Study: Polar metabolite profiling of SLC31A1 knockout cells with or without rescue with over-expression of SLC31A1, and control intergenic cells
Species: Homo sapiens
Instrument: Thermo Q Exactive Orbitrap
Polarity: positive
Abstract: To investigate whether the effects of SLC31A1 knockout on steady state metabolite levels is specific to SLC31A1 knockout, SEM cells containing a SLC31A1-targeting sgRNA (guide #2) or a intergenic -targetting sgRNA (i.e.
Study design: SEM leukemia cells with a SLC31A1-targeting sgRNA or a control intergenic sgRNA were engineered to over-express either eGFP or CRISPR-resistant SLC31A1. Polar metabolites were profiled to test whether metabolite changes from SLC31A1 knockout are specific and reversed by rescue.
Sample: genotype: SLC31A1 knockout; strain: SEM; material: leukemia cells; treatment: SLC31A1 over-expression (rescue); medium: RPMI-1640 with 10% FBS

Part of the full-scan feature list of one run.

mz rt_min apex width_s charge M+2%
342.021 2.93 4.2e5 34 - -
212.164 2.93 2.7e5 24 - -
239.075 2.93 2.6e5 11 - -
170.081 2.96 1.9e5 10 - -
137.071 2.98 3.0e6 24 - -
259.115 2.98 1.2e6 37 - -
108.068 2.98 4.1e5 16 - -
514.932 2.98 2.4e5 34 - -
119.081 3.01 2.3e6 8 - -
128.118 3.01 1.3e6 13 - -
387.171 3.01 1.1e6 37 - -
145.043 3.01 6.9e5 14 - -
172.072 3.01 5.4e5 21 - -
86.084 3.01 5.0e5 19 - -
127.032 3.01 4.7e5 11 - -
102.055 3.01 3.6e5 35 - -
117.102 3.01 3.3e5 54 - -
212.055 3.01 2.7e5 14 - -
175.054 3.01 2.6e5 19 - -
354.076 3.01 2.3e5 19 - -
156.076 3.04 1.4e6 6 - -
139.050 3.04 7.1e5 16 - -
314.181 3.04 3.6e5 22 - -
213.087 3.04 3.4e5 34 - -
84.044 3.04 3.2e5 10 - -
243.983 3.04 2.8e5 11 - -
134.081 3.04 2.7e5 10 - -
329.097 3.04 2.4e5 18 - -
313.123 3.06 2.6e6 29 - -
204.159 3.06 1.0e6 21 - -
146.165 3.06 9.7e5 64 - -
307.038 3.06 9.6e5 22 - -
99.092 3.06 8.3e5 14 - -
101.017 3.06 6.2e5 8 - -
146.117 3.06 4.5e5 29 - -
227.066 3.06 3.0e5 19 - -
169.133 3.06 2.9e5 46 - -
187.144 3.06 2.8e5 54 - -
336.199 3.06 2.1e5 19 - -
248.078 3.09 4.6e5 16 - -
127.098 3.09 4.2e5 53 - -
309.065 3.09 3.6e5 24 - -
218.081 3.09 2.7e5 19 - -
623.248 3.09 2.3e5 19 - -
280.038 3.09 2.3e5 21 - -
310.049 3.12 1.1e6 27 - -
349.110 3.12 8.2e5 27 - -
472.208 3.12 2.2e5 11 - -
217.119 3.14 3.1e6 6 - -
126.102 3.14 3.1e6 16 - -
165.113 3.14 3.0e6 13 - -
239.175 3.14 3.0e6 14 1 -
207.124 3.14 2.9e6 6 - -
176.093 3.14 2.9e6 6 - -
205.108 3.14 2.8e6 6 - -
169.108 3.14 2.8e6 6 - -
206.104 3.14 2.8e6 6 - -
117.066 3.14 2.7e6 6 - -
232.119 3.14 2.7e6 6 - -
246.170 3.14 2.7e6 22 1 -
194.104 3.14 2.7e6 6 - -
168.113 3.14 2.6e6 6 - -
164.082 3.14 2.4e6 6 - -
138.066 3.14 2.4e6 6 - -
188.093 3.14 2.4e6 6 - -
165.077 3.14 2.4e6 6 - -
208.119 3.14 2.2e6 6 - -
216.124 3.14 2.2e6 6 - -
189.113 3.14 2.2e6 6 - -
156.077 3.14 2.1e6 6 - -
161.082 3.14 2.1e6 6 - -
234.135 3.14 2.1e6 6 - -
218.104 3.14 2.1e6 6 - -
197.103 3.14 2.1e6 6 - -
128.082 3.14 2.0e6 14 - -
178.097 3.14 2.0e6 6 - -
259.130 3.14 2.0e6 6 - -
192.124 3.14 1.9e6 6 - -
139.087 3.14 1.8e6 6 - -
141.077 3.14 1.8e6 8 - -
153.113 3.14 1.8e6 13 - -
246.135 3.14 1.8e6 6 - -
209.103 3.14 1.7e6 6 - -
195.124 3.14 1.7e6 6 - -
142.097 3.14 1.7e6 13 - -
184.108 3.14 1.6e6 6 - -
229.119 3.14 1.6e6 6 - -
182.092 3.14 1.6e6 6 - -
247.130 3.14 1.6e6 6 - -
214.109 3.14 1.6e6 6 - -
134.071 3.14 1.6e6 6 - -
187.098 3.14 1.5e6 6 - -
245.114 3.14 1.5e6 6 - -
180.113 3.14 1.5e6 13 - -
231.135 3.14 1.5e6 6 - -
244.119 3.14 1.5e6 6 - -
219.124 3.14 1.5e6 11 - -
153.077 3.14 1.4e6 11 - -
183.124 3.14 1.4e6 6 - -
243.135 3.14 1.4e6 6 - -
211.119 3.14 1.4e6 6 - -
195.088 3.14 1.4e6 11 - -
168.077 3.14 1.3e6 6 - -
109.076 3.14 1.3e6 14 - -
250.130 3.14 1.3e6 6 - -
157.097 3.14 1.3e6 14 - -
196.108 3.14 1.3e6 10 - -
223.118 3.14 1.3e6 6 - -
236.114 3.14 1.3e6 16 - -
273.146 3.14 1.3e6 11 - -
88.076 3.14 1.3e6 113 - -
271.130 3.14 1.2e6 13 - -
241.119 3.14 1.2e6 6 - -
113.107 3.14 1.2e6 89 - -
261.146 3.14 1.2e6 10 - -
222.135 3.14 1.2e6 18 - -
228.124 3.14 1.2e6 6 - -
162.102 3.14 1.2e6 8 - -
173.082 3.14 1.1e6 6 - -
177.077 3.14 1.1e6 8 - -
203.104 3.14 1.1e6 6 - -
235.130 3.14 1.1e6 8 - -
217.108 3.14 1.1e6 8 - -
233.114 3.14 1.1e6 6 - -
255.135 3.14 1.0e6 16 - -
113.082 3.14 1.0e6 6 - -
108.056 3.14 1.0e6 6 - -
158.092 3.14 1.0e6 16 - -
135.066 3.14 1.0e6 6 - -
183.088 3.14 1.0e6 10 - -
235.119 3.14 1.0e6 6 - -
227.103 3.14 9.8e5 13 - -
230.103 3.14 9.8e5 11 - -
180.077 3.14 9.7e5 19 - -
191.129 3.14 9.5e5 13 - -
248.114 3.14 9.1e5 8 - -
194.092 3.14 9.1e5 8 - -
142.061 3.14 9.0e5 11 - -
245.099 3.14 9.0e5 14 - -
123.092 3.14 8.8e5 14 - -
203.093 3.14 8.6e5 13 - -
233.915 3.14 8.6e5 14 - -
230.140 3.14 8.6e5 13 - -
192.087 3.14 8.5e5 13 - -
152.118 3.14 8.4e5 13 - -
180.088 3.14 8.4e5 16 - -
204.088 3.14 8.3e5 6 - -
121.076 3.14 8.1e5 13 - -
257.150 3.14 8.1e5 6 - -
242.223 3.14 8.1e5 53 - -
199.119 3.14 8.0e5 14 - -
262.130 3.14 7.9e5 10 - -
156.113 3.14 7.9e5 13 - -
218.140 3.14 7.4e5 16 - -
129.066 3.14 7.3e5 19 - -
107.060 3.14 7.3e5 8 - -
176.082 3.14 7.2e5 8 - -
274.141 3.14 7.1e5 13 - -
160.087 3.14 7.0e5 6 - -
257.114 3.14 6.6e5 21 - -
247.094 3.14 6.4e5 30 - -
152.047 3.14 6.2e5 121 - -
119.060 3.14 6.1e5 18 - -
153.102 3.14 5.8e5 6 - -
209.140 3.14 5.6e5 14 - -
208.108 3.14 5.6e5 16 - -
120.056 3.14 5.0e5 26 - -
261.121 3.14 4.5e5 34 - -
183.076 3.14 4.5e5 32 - -
90.055 3.14 4.4e5 19 - -
212.103 3.14 4.2e5 40 - -
279.158 3.14 3.9e5 14 - -
159.076 3.14 3.8e5 62 - -
173.092 3.14 3.7e5 16 - -
761.994 3.14 3.3e5 18 - -
96.056 3.14 3.3e5 11 - -
199.108 3.14 3.2e5 51 - -
104.071 3.17 2.5e6 137 - -
355.064 3.17 1.9e6 14 1 -
324.065 3.17 7.3e5 34 - -
385.156 3.17 5.6e5 21 - -
263.096 3.17 3.9e5 11 - -
215.139 3.17 3.9e5 49 - -
551.217 3.17 3.4e5 22 - -
543.236 3.17 3.3e5 53 - -
372.032 3.17 3.2e5 35 - -
269.099 3.17 3.2e5 80 - -
138.055 3.17 2.6e5 8 - -
797.624 3.17 2.3e5 10 - -
835.605 3.17 2.3e5 13 - -
156.102 3.17 2.0e5 29 - -
120.065 3.20 1.2e6 16 - -
248.134 3.20 8.6e5 34 - -
235.913 3.20 8.1e5 13 - -
179.104 3.20 8.1e5 14 - -
311.107 3.20 4.2e5 21 - -
310.068 3.20 3.9e5 70 - -
354.337 3.20 3.9e5 88 - -
188.128 3.20 3.4e5 64 - -
504.888 3.20 2.5e5 22 - -
